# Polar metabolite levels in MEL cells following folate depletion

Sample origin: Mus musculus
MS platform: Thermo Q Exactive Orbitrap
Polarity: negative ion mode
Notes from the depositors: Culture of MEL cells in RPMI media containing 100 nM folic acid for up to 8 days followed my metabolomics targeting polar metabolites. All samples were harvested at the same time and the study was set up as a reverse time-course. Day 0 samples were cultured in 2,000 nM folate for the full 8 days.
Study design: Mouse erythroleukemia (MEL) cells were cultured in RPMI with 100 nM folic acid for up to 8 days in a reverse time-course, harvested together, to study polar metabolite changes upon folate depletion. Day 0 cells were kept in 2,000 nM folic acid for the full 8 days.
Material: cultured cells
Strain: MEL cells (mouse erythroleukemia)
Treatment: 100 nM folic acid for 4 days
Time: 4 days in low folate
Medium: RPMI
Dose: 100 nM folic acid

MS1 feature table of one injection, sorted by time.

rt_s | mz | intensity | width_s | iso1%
1185 | 341.822 | 6.5e4 | 16 | -
1185 | 139.052 | 3.6e4 | 27 | -
1185 | 459.761 | 3.3e4 | 9 | -
1186 | 552.679 | 2.3e5 | 19 | -
1186 | 460.756 | 2.1e5 | 20 | -
1186 | 536.705 | 1.8e5 | 16 | -
1186 | 620.652 | 1.3e5 | 14 | -
1186 | 362.797 | 1.2e5 | 23 | -
1186 | 280.851 | 1.1e5 | 25 | -
1186 | 538.704 | 1.1e5 | 12 | -
1186 | 582.695 | 1.1e5 | 19 | -
1186 | 160.957 | 1.0e5 | 13 | -
1186 | 318.865 | 1.0e5 | 19 | -
1186 | 220.899 | 9.2e4 | 19 | -
1186 | 497.716 | 8.8e4 | 19 | -
1186 | 894.481 | 8.4e4 | 17 | -
1186 | 756.569 | 8.2e4 | 16 | -
1186 | 720.608 | 8.1e4 | 12 | -
1186 | 380.824 | 7.7e4 | 19 | -
1186 | 444.781 | 7.2e4 | 13 | -
1186 | 376.812 | 7.1e4 | 27 | -
1186 | 680.656 | 7.1e4 | 14 | -
1186 | 674.621 | 6.4e4 | 20 | -
1186 | 374.832 | 5.5e4 | 25 | -
1186 | 818.567 | 5.4e4 | 6 | -
1186 | 692.594 | 4.7e4 | 13 | -
1186 | 269.249 | 4.6e4 | 10 | -
1186 | 140.036 | 4.2e4 | 6 | -
1186 | 360.826 | 3.5e4 | 14 | -
1188 | 596.671 | 4.9e5 | 20 | -
1188 | 118.964 | 3.9e5 | 13 | -
1188 | 422.799 | 1.8e5 | 17 | -
1188 | 520.757 | 1.6e5 | 26 | -
1188 | 558.715 | 1.4e5 | 20 | -
1188 | 718.611 | 1.1e5 | 13 | -
1188 | 698.628 | 9.8e4 | 20 | -
1188 | 382.845 | 9.4e4 | 19 | -
1188 | 758.567 | 8.0e4 | 10 | -
1188 | 522.756 | 7.1e4 | 22 | -
1188 | 878.506 | 5.4e4 | 22 | -
1188 | 742.591 | 5.0e4 | 9 | -
1188 | 577.691 | 4.7e4 | 7 | -
1188 | 90.936 | 4.2e4 | 20 | -
1189 | 116.918 | 1.0e5 | 33 | -
1189 | 179.930 | 7.5e4 | 23 | -
1189 | 796.587 | 7.1e4 | 17 | -
1189 | 270.849 | 7.0e4 | 32 | -
1189 | 600.667 | 6.6e4 | 16 | -
1189 | 678.646 | 5.7e4 | 16 | -
1189 | 704.584 | 4.7e4 | 13 | -
1189 | 116.971 | 3.1e4 | 9 | -
1191 | 598.669 | 2.3e5 | 20 | -
1191 | 636.626 | 1.9e5 | 19 | -
1191 | 134.971 | 1.3e5 | 29 | -
1191 | 772.542 | 1.2e5 | 17 | -
1191 | 115.976 | 1.2e5 | 23 | -
1191 | 500.710 | 1.2e5 | 13 | -
1191 | 872.500 | 1.2e5 | 17 | -
1191 | 834.542 | 1.0e5 | 17 | -
1191 | 202.919 | 9.8e4 | 47 | -
1191 | 620.717 | 8.2e4 | 10 | -
1191 | 896.479 | 8.1e4 | 17 | -
1191 | 638.625 | 6.0e4 | 20 | -
1191 | 690.595 | 5.2e4 | 19 | -
1191 | 100.965 | 5.1e4 | 36 | -
1191 | 158.083 | 4.8e4 | 16 | -
1191 | 296.850 | 4.2e4 | 25 | -
1191 | 132.937 | 4.1e4 | 29 | -
1191 | 712.573 | 3.9e4 | 16 | -
1191 | 647.646 | 3.8e4 | 13 | -
1191 | 154.979 | 3.5e4 | 20 | -
1192 | 498.711 | 5.5e5 | 20 | -
1192 | 177.932 | 4.7e5 | 26 | -
1192 | 240.858 | 4.5e5 | 26 | -
1192 | 634.628 | 3.3e5 | 20 | -
1192 | 296.825 | 2.3e5 | 23 | -
1192 | 242.896 | 2.2e5 | 27 | -
1192 | 378.770 | 2.1e5 | 20 | -
1192 | 712.603 | 1.9e5 | 17 | 33
1192 | 400.817 | 1.9e5 | 23 | -
1192 | 375.778 | 1.6e5 | 20 | -
1192 | 734.585 | 1.6e5 | 20 | -
1192 | 440.772 | 1.4e5 | 20 | -
1192 | 554.679 | 1.3e5 | 20 | -
1192 | 392.786 | 1.2e5 | 19 | -
1192 | 256.871 | 1.2e5 | 26 | -
1192 | 696.629 | 1.2e5 | 22 | 34
1192 | 658.672 | 1.2e5 | 19 | -
1192 | 856.525 | 9.8e4 | 13 | -
1192 | 418.764 | 9.0e4 | 20 | -
1192 | 874.497 | 8.2e4 | 23 | -
1192 | 836.543 | 7.5e4 | 9 | -
1192 | 119.961 | 6.9e4 | 32 | -
1192 | 858.524 | 6.4e4 | 14 | -
1192 | 316.850 | 6.3e4 | 25 | -
1192 | 401.786 | 6.1e4 | 23 | -
1192 | 560.713 | 5.6e4 | 25 | -
1192 | 534.710 | 5.3e4 | 23 | -
1192 | 190.036 | 5.0e4 | 30 | -
1192 | 219.883 | 4.9e4 | 13 | -
1192 | 238.876 | 3.7e4 | 17 | -
1194 | 650.601 | 3.5e5 | 17 | 9
1194 | 300.860 | 3.4e5 | 25 | -
1194 | 262.904 | 2.8e5 | 25 | -
1194 | 337.822 | 2.6e5 | 22 | -
1194 | 568.655 | 2.0e5 | 20 | -
1194 | 334.839 | 1.6e5 | 22 | -
1194 | 174.925 | 1.2e5 | 26 | -
1194 | 736.583 | 1.1e5 | 22 | -
1194 | 910.454 | 1.1e5 | 13 | -
1194 | 202.902 | 1.0e5 | 27 | -
1194 | 252.893 | 9.1e4 | 17 | -
1194 | 850.518 | 8.5e4 | 16 | -
1194 | 188.903 | 8.4e4 | 29 | -
1194 | 390.806 | 7.1e4 | 13 | -
1194 | 357.796 | 6.6e4 | 17 | -
1194 | 336.836 | 6.5e4 | 20 | -
1194 | 578.687 | 5.7e4 | 20 | -
1194 | 134.926 | 5.5e4 | 27 | -
1194 | 660.670 | 5.4e4 | 23 | -
1194 | 194.937 | 5.3e4 | 30 | -
1194 | 585.679 | 5.1e4 | 12 | -
1194 | 912.451 | 5.1e4 | 19 | -
1194 | 594.665 | 4.9e4 | 14 | -
1194 | 854.515 | 4.8e4 | 12 | -
1194 | 339.201 | 4.7e4 | 20 | -
1194 | 462.754 | 4.1e4 | 16 | -
1194 | 636.663 | 4.0e4 | 13 | -
1194 | 774.574 | 3.7e4 | 13 | -
1194 | 74.974 | 3.2e4 | 32 | -
1195 | 301.829 | 2.4e5 | 20 | -
1195 | 114.981 | 2.1e5 | 33 | -
1195 | 314.852 | 2.0e5 | 30 | -
1195 | 360.863 | 1.2e5 | 25 | -
1195 | 97.984 | 8.2e4 | 32 | -
1195 | 812.561 | 7.5e4 | 16 | -
1195 | 475.735 | 7.4e4 | 16 | -
1195 | 161.945 | 6.4e4 | 26 | -
1195 | 303.827 | 6.0e4 | 19 | -
1195 | 160.882 | 3.9e4 | 25 | -
1195 | 200.899 | 3.7e4 | 17 | -
1195 | 655.636 | 3.2e4 | 14 | -
1195 | 556.677 | 3.1e4 | 19 | -
1195 | 354.831 | 2.9e4 | 13 | -
1196 | 218.915 | 2.1e5 | 29 | -
1196 | 98.949 | 1.9e5 | 25 | -
1196 | 714.601 | 1.3e5 | 20 | -
1196 | 158.912 | 1.2e5 | 22 | -
1196 | 498.776 | 1.2e5 | 23 | -
1196 | 116.919 | 1.0e5 | 28 | -
1196 | 141.974 | 9.4e4 | 36 | -
1196 | 478.728 | 8.9e4 | 19 | -
1196 | 616.643 | 8.4e4 | 20 | -
1196 | 198.915 | 7.2e4 | 23 | -
1196 | 376.800 | 6.9e4 | 33 | -
1196 | 814.560 | 6.5e4 | 17 | -
1196 | 116.967 | 6.5e4 | 22 | -
1196 | 310.839 | 6.4e4 | 14 | -
1196 | 654.599 | 6.1e4 | 22 | -
1196 | 408.763 | 5.4e4 | 20 | -
1196 | 394.784 | 5.3e4 | 23 | -
1196 | 525.707 | 5.1e4 | 9 | -
1196 | 705.616 | 5.0e4 | 19 | -
1196 | 159.966 | 4.9e4 | 16 | -
1196 | 240.884 | 4.9e4 | 32 | -
1196 | 236.959 | 4.7e4 | 25 | -
1196 | 928.426 | 4.5e4 | 20 | -
1196 | 736.647 | 4.3e4 | 17 | -
1196 | 244.894 | 3.6e4 | 19 | -
1196 | 392.804 | 3.5e4 | 7 | -
1196 | 835.542 | 3.5e4 | 16 | -
1196 | 232.893 | 3.5e4 | 26 | -
1196 | 302.859 | 3.3e4 | 12 | -
1196 | 478.743 | 3.2e4 | 12 | -
1196 | 359.794 | 3.1e4 | 22 | -
1196 | 572.651 | 3.0e4 | 12 | -
1198 | 476.729 | 5.2e5 | 20 | -
1198 | 116.955 | 2.8e5 | 15 | -
1198 | 574.688 | 2.8e5 | 20 | 32
1198 | 196.927 | 2.4e5 | 27 | -
1198 | 636.690 | 2.3e5 | 20 | -
1198 | 652.600 | 1.9e5 | 19 | -
1198 | 116.956 | 1.8e5 | 27 | -
1198 | 750.561 | 1.8e5 | 14 | -
1198 | 434.738 | 1.5e5 | 17 | -
1198 | 638.688 | 1.3e5 | 20 | -
1198 | 158.971 | 1.2e5 | 33 | -
1198 | 340.831 | 1.2e5 | 32 | -
1198 | 888.472 | 1.0e5 | 17 | -
1198 | 890.471 | 8.7e4 | 19 | -
1198 | 790.514 | 8.4e4 | 13 | -
1198 | 513.690 | 8.2e4 | 16 | -
1198 | 524.709 | 7.4e4 | 6 | -
1198 | 788.516 | 7.4e4 | 17 | -
1198 | 377.776 | 7.2e4 | 23 | -
1198 | 434.796 | 7.0e4 | 22 | -
1198 | 299.866 | 6.6e4 | 25 | -
1198 | 500.774 | 6.1e4 | 9 | -
1198 | 540.728 | 6.0e4 | 17 | -
1198 | 236.983 | 6.0e4 | 22 | -
